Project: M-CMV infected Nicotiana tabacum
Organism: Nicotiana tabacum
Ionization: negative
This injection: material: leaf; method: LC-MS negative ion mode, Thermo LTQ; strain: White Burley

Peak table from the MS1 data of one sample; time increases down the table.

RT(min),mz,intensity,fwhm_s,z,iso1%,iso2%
4.35,448.3,5.0e2,10,-,-,-
4.35,363.2,4.9e2,9,-,-,-
4.36,435.4,2.5e3,2,1,35,-
4.36,228.9,2.2e3,19,1,20,-
4.36,111.1,1.7e3,23,-,-,-
4.36,445.4,9.3e2,6,-,-,-
4.36,577.3,6.8e2,9,-,-,-
4.36,317.9,6.4e2,5,-,-,-
4.36,309.2,5.2e2,5,-,-,-
4.36,388.5,5.2e2,3,-,-,-
4.36,337.2,5.0e2,9,-,-,-
4.37,835.4,3.3e3,2,1,48,-
4.37,715.1,1.3e3,6,-,-,-
4.37,716.2,9.5e2,4,-,-,-
4.37,817.3,7.9e2,4,-,-,-
4.37,577.6,6.0e2,9,-,-,-
4.37,687.4,5.7e2,4,-,-,-
4.37,819.4,1.6e3,3,1,58,-
4.37,443.3,1.1e3,6,-,-,-
4.37,532.4,8.4e2,7,-,-,-
4.37,831.4,7.4e2,4,-,-,-
4.37,534.3,5.8e2,17,-,-,-
4.37,368.3,5.7e2,6,-,-,-
4.37,350.3,5.3e2,8,-,-,-
4.38,761.1,8.0e2,4,-,-,-
4.38,531.4,6.5e2,13,-,-,-
4.38,581.3,5.8e2,4,-,-,-
4.38,557.0,5.7e2,7,-,-,-
4.39,413.2,2.0e3,3,-,-,-
4.39,399.4,1.8e3,3,-,-,-
4.39,891.3,1.2e3,4,-,-,-
4.39,351.4,9.8e2,3,-,-,-
4.39,357.0,8.8e2,13,-,-,-
4.39,731.2,8.3e2,2,1,59,-
4.39,661.4,8.2e2,12,-,-,-
4.39,753.6,5.6e2,5,-,-,-
4.39,416.4,5.2e2,20,-,-,-
4.39,698.8,5.0e2,3,1,63,-
4.39,374.3,4.9e2,5,-,-,-
4.40,341.3,1.2e3,4,-,-,-
4.40,365.2,9.3e2,4,-,-,-
4.40,412.5,9.2e2,3,-,-,-
4.40,142.2,8.5e2,20,-,-,-
4.40,367.2,8.2e2,5,-,-,-
4.40,697.1,7.3e2,4,-,-,-
4.40,565.2,5.2e2,14,-,-,-
4.41,671.6,4.2e3,2,1,42,22
4.41,521.4,2.8e3,6,-,-,-
4.41,669.6,2.2e3,2,-,-,-
4.41,618.4,2.2e3,3,-,-,-
4.41,409.3,1.2e3,4,-,-,-
4.41,434.7,8.1e2,3,-,-,-
4.41,571.3,7.9e2,9,-,-,-
4.41,591.5,6.1e2,3,-,-,-
4.41,444.4,5.9e2,3,-,-,-
4.41,426.6,5.3e2,14,-,-,-
4.42,847.3,4.3e3,3,1,37,14
4.42,863.5,1.6e3,2,-,-,-
4.42,841.4,1.6e3,2,1,47,27
4.42,869.4,1.6e3,3,1,60,-
4.42,715.2,1.5e3,3,-,-,-
4.42,885.3,1.4e3,2,-,-,-
4.42,425.3,1.1e3,3,-,-,-
4.42,865.5,9.0e2,2,-,-,-
4.42,878.3,8.9e2,2,-,-,-
4.42,533.2,8.2e2,9,-,-,-
4.42,469.2,7.3e2,4,-,-,-
4.42,471.5,6.4e2,7,-,-,-
4.42,839.7,6.2e2,3,-,-,-
4.42,445.3,6.0e2,5,-,-,-
4.42,495.4,5.9e2,2,-,-,-
4.42,540.2,5.3e2,4,-,-,-
4.42,889.2,4.9e2,3,-,-,-
4.42,402.0,3.7e3,3,-,-,-
4.42,454.5,2.1e3,3,-,-,-
4.42,535.4,1.6e3,2,-,-,-
4.42,411.3,1.0e3,2,-,-,-
4.42,472.7,6.1e2,6,-,-,-
4.42,589.0,5.8e2,15,-,-,-
4.42,369.4,5.5e2,6,-,-,-
4.43,327.3,2.9e3,2,-,-,-
4.43,256.3,2.3e3,13,-,-,-
4.43,301.2,1.8e3,2,1,23,-
4.43,517.4,1.7e3,4,1,44,-
4.43,465.3,1.0e3,2,-,-,-
4.43,391.2,8.3e2,11,-,-,-
4.43,415.4,6.8e2,5,-,-,-
4.43,270.2,6.0e2,20,-,-,-
4.43,259.0,5.8e2,14,-,-,-
4.43,553.5,5.7e2,3,-,-,-
4.43,555.3,5.5e2,7,-,-,-
4.43,502.1,5.4e2,3,-,-,-
4.43,871.4,4.9e2,19,-,-,-
4.44,362.2,2.5e3,2,1,37,-
4.44,413.1,2.0e3,2,1,37,-
4.44,178.2,7.2e2,17,-,-,-
4.44,361.2,7.2e2,5,-,-,-
4.44,415.2,7.1e2,14,-,-,-
4.44,697.5,6.1e2,8,-,-,-
4.44,476.2,5.8e2,4,-,-,-
4.44,656.5,5.1e2,14,-,-,-
4.44,828.5,5.0e2,3,-,-,-
4.44,960.7,4.9e2,2,-,-,-
4.45,437.2,1.3e3,3,1,41,-
4.45,682.5,6.5e2,5,-,-,-
4.45,475.2,6.3e2,18,-,-,-
4.45,392.4,6.2e2,7,-,-,-
4.45,660.4,6.2e2,10,-,-,-
4.46,351.3,1.1e3,4,-,-,-
4.46,609.2,9.3e2,2,1,49,-
4.46,389.3,8.9e2,6,-,-,-
4.46,377.2,7.1e2,4,-,-,-
4.46,679.2,5.9e2,6,-,-,-
4.46,604.6,5.5e2,6,-,-,-
4.46,459.5,5.2e2,5,-,-,-
4.46,729.2,5.2e2,5,-,-,-
4.47,395.1,3.1e3,3,-,-,-
4.47,440.5,1.1e3,3,-,-,-
4.47,725.4,6.4e2,6,1,68,-
4.47,623.5,5.9e2,6,-,-,-
4.47,615.4,5.5e2,3,-,-,-
4.47,390.3,5.4e2,10,-,-,-
4.47,493.2,2.3e3,3,1,36,-
4.47,573.5,1.4e3,4,-,-,-
4.47,447.2,8.8e2,8,-,-,-
4.47,397.2,7.5e2,4,-,-,-
4.47,248.1,7.0e2,6,-,-,-
4.47,272.4,6.5e2,15,-,-,-
4.47,629.3,6.2e2,6,-,-,-
4.47,603.3,5.7e2,10,-,-,-
4.47,346.9,4.8e2,3,-,-,-
4.48,313.2,1.7e3,4,-,-,-
4.48,264.8,1.5e3,10,-,-,-
4.48,307.2,1.3e3,3,-,-,-
4.48,228.2,8.1e2,6,-,-,-
4.48,441.5,6.6e2,4,1,41,-
4.48,631.3,5.3e2,6,-,-,-
4.48,294.3,5.3e2,4,-,-,-
4.48,286.2,5.1e2,6,-,-,-
4.49,498.6,1.2e3,3,-,-,-
4.49,497.3,9.8e2,4,-,-,-
4.49,317.4,8.3e2,17,-,-,-
4.49,455.3,8.3e2,8,-,-,-
4.49,369.1,7.8e2,5,-,-,-
4.49,572.9,7.5e2,5,-,-,-
4.49,478.5,6.2e2,6,-,-,-
4.49,407.4,5.1e2,11,-,-,-
4.49,226.2,4.9e2,9,-,-,-
4.50,435.3,2.3e3,3,1,28,-
4.50,327.3,2.0e3,2,-,-,-
4.50,851.5,1.3e3,3,1,45,-
4.50,465.3,1.2e3,3,-,-,-
4.50,328.4,8.6e2,6,-,-,-
4.50,460.4,7.5e2,4,-,-,-
4.50,278.5,7.2e2,11,-,-,-
4.50,802.6,5.9e2,3,-,-,-
4.51,543.2,6.9e2,8,-,-,-
4.51,585.5,6.5e2,5,-,-,-
4.51,481.3,6.3e2,7,-,-,-
4.51,320.5,6.1e2,5,-,-,-
4.51,689.1,5.6e2,7,-,-,-
4.51,386.4,5.4e2,8,-,-,-
4.51,580.7,5.2e2,8,-,-,-
4.51,479.4,5.0e2,11,-,-,-
4.51,801.7,4.9e2,5,-,-,-
4.52,280.5,1.0e3,12,-,-,-
4.52,405.2,1.0e3,4,-,-,-
4.52,335.0,9.1e2,13,-,-,-
4.52,371.3,7.3e2,8,-,-,-
4.52,452.5,6.9e2,14,-,-,-
4.52,643.4,6.1e2,7,-,-,-
4.52,554.5,5.1e2,10,1,58,-
4.52,537.2,1.7e3,4,1,34,-
4.52,86.3,1.2e3,5,-,-,-
4.52,375.3,8.8e2,4,-,-,-
4.52,285.2,8.6e2,6,-,-,-
4.52,417.1,7.8e2,4,-,-,-
4.52,547.0,6.9e2,6,-,-,-
4.52,387.1,6.7e2,8,-,-,-
4.52,602.9,6.2e2,5,-,-,-
4.52,621.3,6.0e2,5,-,-,-
4.52,419.1,5.4e2,9,-,-,-
4.52,376.2,5.4e2,13,-,-,-
4.52,584.3,5.0e2,12,-,-,-
4.52,470.4,4.9e2,2,-,-,-
4.52,650.8,4.9e2,7,-,-,-
4.53,282.3,6.7e2,7,-,-,-
4.53,738.6,5.9e2,7,-,-,-
4.53,620.5,5.6e2,19,-,-,-
4.53,576.5,4.8e2,10,-,-,-
4.54,307.3,1.2e3,3,-,-,-
4.55,361.2,1.5e3,3,-,-,-
4.55,325.3,1.4e3,4,-,-,-
4.55,350.2,8.4e2,3,-,-,-
4.55,372.2,8.0e2,7,-,-,-
4.55,286.9,7.6e2,8,-,-,-
4.55,564.3,5.5e2,3,-,-,-
4.55,581.3,5.1e2,3,-,-,-
4.56,523.0,3.0e3,3,1,39,-
4.56,519.4,2.5e3,9,1,39,-
4.56,349.1,1.7e3,3,-,-,-
4.56,522.5,1.4e3,4,-,-,-
4.56,323.2,8.0e2,4,-,-,-
4.56,525.4,7.3e2,8,-,-,-
4.56,326.3,6.4e2,7,-,-,-
4.56,544.8,5.8e2,14,-,-,-
4.56,491.0,5.1e2,3,-,-,-
4.57,469.1,5.1e2,5,-,-,-
4.57,686.4,5.0e2,5,-,-,-
4.58,236.5,6.3e2,4,-,-,-
4.58,507.1,5.7e2,13,-,-,-
4.58,628.9,4.8e2,5,-,-,-
4.58,385.3,2.3e3,2,-,-,-
4.58,965.3,2.0e3,3,1,45,-
4.58,559.4,7.8e2,3,-,-,-
4.58,372.6,7.8e2,13,-,-,-
4.59,305.0,1.1e3,3,1,27,-
4.59,364.7,7.3e2,7,-,-,-
4.59,553.1,5.8e2,4,-,-,-
4.59,619.4,5.3e2,6,-,-,-
4.59,368.9,5.2e2,3,-,-,-
4.59,384.5,5.0e2,10,-,-,-
4.60,368.3,6.0e2,12,-,-,-
4.60,308.3,5.5e2,3,-,-,-
4.60,693.3,5.0e2,10,-,-,-
4.61,228.9,3.1e3,41,-,-,-
4.61,539.3,9.1e2,5,-,-,-
4.61,334.4,8.9e2,13,-,-,-
4.61,348.5,8.7e2,8,-,-,-
4.61,701.5,7.2e2,5,-,-,-
4.61,617.1,7.1e2,5,-,-,-
4.61,485.0,6.8e2,8,-,-,-
4.61,748.9,6.0e2,3,-,-,-
4.61,252.1,5.8e2,11,-,-,-
4.61,462.5,5.1e2,8,-,-,-
4.61,745.3,4.9e2,7,-,-,-
4.61,548.4,4.9e2,11,-,-,-
4.61,482.2,4.9e2,6,-,-,-
4.61,402.7,4.8e2,5,-,-,-
4.62,370.9,1.1e3,7,-,-,-
4.62,563.4,8.3e2,7,-,-,-
4.62,535.0,7.6e2,5,-,-,-
4.62,611.1,6.4e2,14,-,-,-
4.62,389.0,5.3e2,8,-,-,-
4.62,441.1,5.1e2,10,-,-,-
4.63,197.1,1.9e3,3,-,-,-
4.63,272.9,1.4e3,15,-,-,-
4.63,583.0,1.2e3,2,-,-,-
4.63,585.3,7.5e2,6,-,-,-
4.63,624.7,6.3e2,8,-,-,-
4.63,601.4,5.7e2,8,-,-,-
4.63,605.2,5.4e2,20,-,-,-
4.63,726.7,4.9e2,2,-,-,-
4.63,579.4,3.0e3,3,1,38,20
4.63,144.2,1.4e3,8,-,-,-
4.63,433.1,1.3e3,7,1,39,-
4.63,839.2,1.3e3,4,-,-,-
4.63,578.5,1.3e3,3,-,-,-
4.63,289.1,1.1e3,2,-,-,-
4.63,355.2,1.0e3,3,-,-,-
4.63,286.9,8.3e2,18,-,-,-
4.63,477.3,5.5e2,8,-,-,-
4.63,626.6,5.0e2,5,-,-,-
4.63,423.2,4.9e2,6,-,-,-
4.64,361.2,1.3e3,3,-,-,-
4.64,373.1,9.9e2,10,1,29,-
4.64,489.0,9.7e2,4,1,49,-
4.64,486.3,5.5e2,9,-,-,-
4.64,705.8,5.4e2,4,-,-,-
4.64,566.4,5.1e2,5,-,-,-
4.65,323.3,2.2e3,4,1,32,-
4.65,364.4,5.9e2,15,-,-,-
4.65,409.0,5.7e2,8,-,-,-
4.65,703.7,5.2e2,3,-,-,-
4.66,174.2,2.4e3,3,-,-,-
4.66,385.2,1.0e3,4,-,-,-
4.66,393.1,1.0e3,3,-,-,-
4.66,715.2,1.0e3,5,-,-,-
4.66,421.2,5.8e2,8,-,-,-
4.66,664.5,5.0e2,7,-,-,-
4.66,513.1,4.9e2,6,-,-,-
4.66,394.3,4.9e2,6,-,-,-
4.67,747.4,2.4e3,4,1,40,22
4.67,641.4,8.6e2,5,-,-,-
4.67,775.0,6.7e2,7,-,-,-
4.67,317.0,6.0e2,2,-,-,-
4.68,699.1,1.5e3,2,-,-,-
4.68,367.2,6.8e2,12,-,-,-
4.68,631.2,5.5e2,9,-,-,-
4.68,332.4,5.1e2,15,-,-,-
4.68,217.2,1.5e3,2,1,25,-
4.68,228.3,1.2e3,4,-,-,-
4.68,597.5,9.1e2,7,1,56,-
4.68,257.2,8.1e2,19,-,-,-
4.68,378.7,7.7e2,2,-,-,-
4.68,577.4,7.1e2,2,-,-,-
4.68,397.1,7.0e2,3,-,-,-
4.68,463.2,6.3e2,11,-,-,-
4.68,339.2,5.7e2,16,-,-,-
4.68,677.2,5.4e2,7,-,-,-
4.68,596.8,5.1e2,6,-,-,-
4.68,741.3,5.0e2,6,-,-,-
4.68,674.7,5.0e2,10,-,-,-
4.69,250.9,2.4e3,25,-,-,-
4.69,209.1,1.7e3,3,-,-,-
4.69,665.5,1.6e3,3,-,-,-
4.69,282.3,9.2e2,6,-,-,-
4.69,645.0,7.9e2,9,-,-,-
4.69,697.9,6.6e2,2,-,-,-
4.69,419.2,6.5e2,16,-,-,-
4.69,687.1,6.3e2,7,-,-,-
4.69,567.2,5.9e2,5,-,-,-
4.69,643.9,5.8e2,2,-,-,-
4.69,240.1,5.7e2,11,-,-,-
4.70,178.4,1.1e3,2,-,-,-
4.70,539.4,7.2e2,7,-,-,-
4.70,518.6,6.0e2,5,-,-,-
4.70,540.5,5.5e2,12,-,-,-
4.70,516.2,5.4e2,2,-,-,-
4.70,680.5,5.1e2,15,-,-,-
4.71,539.1,9.6e2,2,-,-,-
4.71,667.4,6.2e2,13,-,-,-
4.71,878.1,6.0e2,3,-,-,-
4.71,292.3,5.7e2,7,-,-,-
4.71,735.8,5.6e2,6,-,-,-
4.71,880.2,5.1e2,2,-,-,-
4.71,470.9,4.9e2,3,-,-,-
4.72,483.3,1.3e3,3,-,-,-
4.72,683.4,9.3e2,16,1,57,-
4.72,484.6,8.9e2,13,-,-,-
4.72,431.2,7.5e2,11,-,-,-
4.72,537.0,6.6e2,7,-,-,-
4.72,524.6,6.4e2,14,-,-,-
4.72,458.9,5.4e2,6,-,-,-
4.73,599.5,8.3e2,3,-,-,-
4.73,372.7,7.5e2,2,-,-,-
4.73,737.2,7.2e2,2,-,-,-
4.73,359.3,5.6e2,8,-,-,-
4.73,652.3,8.4e2,5,-,-,-
4.73,671.2,8.1e2,5,-,-,-
4.73,723.3,8.0e2,4,1,53,-
4.73,684.1,5.4e2,4,-,-,-
4.74,270.3,2.4e3,2,-,-,-
4.74,341.3,1.1e3,5,-,-,-
4.74,479.2,8.7e2,5,-,-,-
4.74,609.5,8.3e2,5,-,-,-
4.74,756.4,7.3e2,1,-,-,-
4.74,420.9,7.0e2,6,-,-,-
4.74,495.2,6.6e2,6,-,-,-
4.74,348.2,6.4e2,4,-,-,-
4.74,653.3,6.1e2,7,-,-,-
4.74,493.1,5.3e2,6,-,-,-
4.74,726.5,5.0e2,4,-,-,-
4.75,395.2,2.2e3,2,-,-,-
4.75,567.2,1.6e3,2,1,41,-
4.75,499.4,1.3e3,7,1,48,-
4.75,399.1,1.1e3,3,-,-,-
4.75,504.8,1.0e3,3,-,-,-
4.75,631.2,9.8e2,2,-,-,-
4.75,480.1,9.3e2,2,-,-,-
4.75,262.4,8.0e2,3,-,-,-
4.75,549.2,7.6e2,3,-,-,-
4.75,634.9,7.6e2,1,1,34,-
4.75,388.8,7.5e2,3,-,-,-
4.75,543.4,6.9e2,5,-,-,-
4.75,509.2,6.8e2,21,-,-,-
4.75,610.4,6.8e2,8,1,49,-
4.75,390.7,6.6e2,6,-,-,-
4.75,618.7,6.5e2,2,-,-,-
4.75,744.7,6.0e2,3,-,-,-
4.75,438.7,5.4e2,2,-,-,-
4.75,839.6,5.3e2,3,-,-,-
4.75,639.0,5.3e2,8,-,-,-
4.75,657.4,5.2e2,7,-,-,-
4.75,647.5,5.1e2,2,-,-,-
4.75,545.3,5.1e2,10,-,-,-
4.76,569.0,3.3e3,2,1,25,-
4.76,127.0,2.4e3,148,-,-,-
4.76,86.4,1.8e3,4,-,-,-
4.76,328.4,1.6e3,2,-,-,-
4.76,400.6,1.3e3,5,-,-,-
4.76,568.5,1.2e3,6,-,-,-
4.76,591.1,8.3e2,7,-,-,-
4.76,326.4,7.5e2,25,-,-,-
4.76,543.2,7.5e2,5,-,-,-
4.76,548.7,6.2e2,8,-,-,-
4.76,640.9,5.7e2,6,-,-,-
4.76,443.1,5.6e2,9,-,-,-
4.76,512.9,5.5e2,3,-,-,-
4.76,436.7,5.0e2,15,-,-,-
4.77,343.2,1.8e3,3,-,-,-
4.77,635.4,5.7e2,5,-,-,-
4.77,637.1,5.1e2,8,-,-,-
4.77,714.5,1.1e3,5,-,-,-
4.77,433.3,1.1e3,4,-,-,-
4.77,679.3,8.3e2,5,-,-,-
4.77,415.2,6.7e2,7,-,-,-
4.77,460.7,6.4e2,4,-,-,-
4.77,362.5,6.1e2,15,-,-,-
4.77,453.1,5.1e2,6,-,-,-
